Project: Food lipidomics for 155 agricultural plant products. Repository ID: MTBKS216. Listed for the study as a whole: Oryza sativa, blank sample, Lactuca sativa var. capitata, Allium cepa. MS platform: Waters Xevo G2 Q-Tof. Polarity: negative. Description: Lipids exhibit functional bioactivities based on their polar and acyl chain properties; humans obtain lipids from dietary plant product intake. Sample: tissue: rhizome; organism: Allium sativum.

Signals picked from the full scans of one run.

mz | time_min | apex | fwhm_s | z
189.858 | 0.09 | 5.3e2 | 1 | -
180.836 | 0.12 | 5.1e2 | 1 | -
141.868 | 0.19 | 5.1e2 | 3 | -
180.839 | 0.20 | 5.4e2 | 4 | -
219.846 | 0.21 | 5.8e2 | 8 | -
109.042 | 0.21 | 5.0e2 | 1 | -
189.859 | 0.21 | 5.3e2 | 3 | -
377.083 | 0.22 | 1.9e3 | 4 | -
404.104 | 0.23 | 3.7e3 | 2 | 1
429.125 | 0.24 | 2.2e3 | 5 | -
214.878 | 0.24 | 6.6e2 | 3 | -
683.224 | 0.24 | 5.5e2 | 5 | -
136.973 | 0.25 | 8.9e2 | 4 | -
280.846 | 0.25 | 5.4e2 | 4 | -
341.108 | 0.26 | 2.0e4 | 4 | 1
503.162 | 0.26 | 1.7e3 | 5 | -
380.855 | 0.26 | 5.1e2 | 3 | -
388.113 | 0.26 | 5.0e2 | 5 | -
387.116 | 0.27 | 1.8e3 | 5 | -
176.038 | 0.27 | 1.7e3 | 4 | -
203.080 | 0.27 | 1.4e3 | 4 | -
180.065 | 0.27 | 1.1e3 | 4 | -
312.120 | 0.27 | 8.2e2 | 3 | -
181.071 | 0.27 | 6.4e2 | 4 | -
101.024 | 0.27 | 5.2e2 | 3 | -
175.023 | 0.28 | 3.0e3 | 3 | -
179.056 | 0.28 | 1.0e3 | 4 | -
382.855 | 0.28 | 5.8e2 | 3 | -
109.039 | 0.29 | 5.1e2 | 5 | -
145.061 | 0.29 | 6.7e2 | 4 | -
518.157 | 0.30 | 7.4e2 | 6 | -
173.103 | 0.30 | 6.9e2 | 6 | -
178.842 | 0.33 | 1.9e3 | 5 | -
176.842 | 0.33 | 1.0e3 | 5 | -
171.077 | 0.35 | 5.0e2 | 2 | -
319.032 | 0.36 | 7.9e2 | 6 | -
180.838 | 0.36 | 6.2e2 | 3 | -
289.085 | 0.37 | 6.3e2 | 2 | -
221.841 | 0.39 | 5.2e2 | 1 | -
134.867 | 0.41 | 5.2e2 | 3 | -
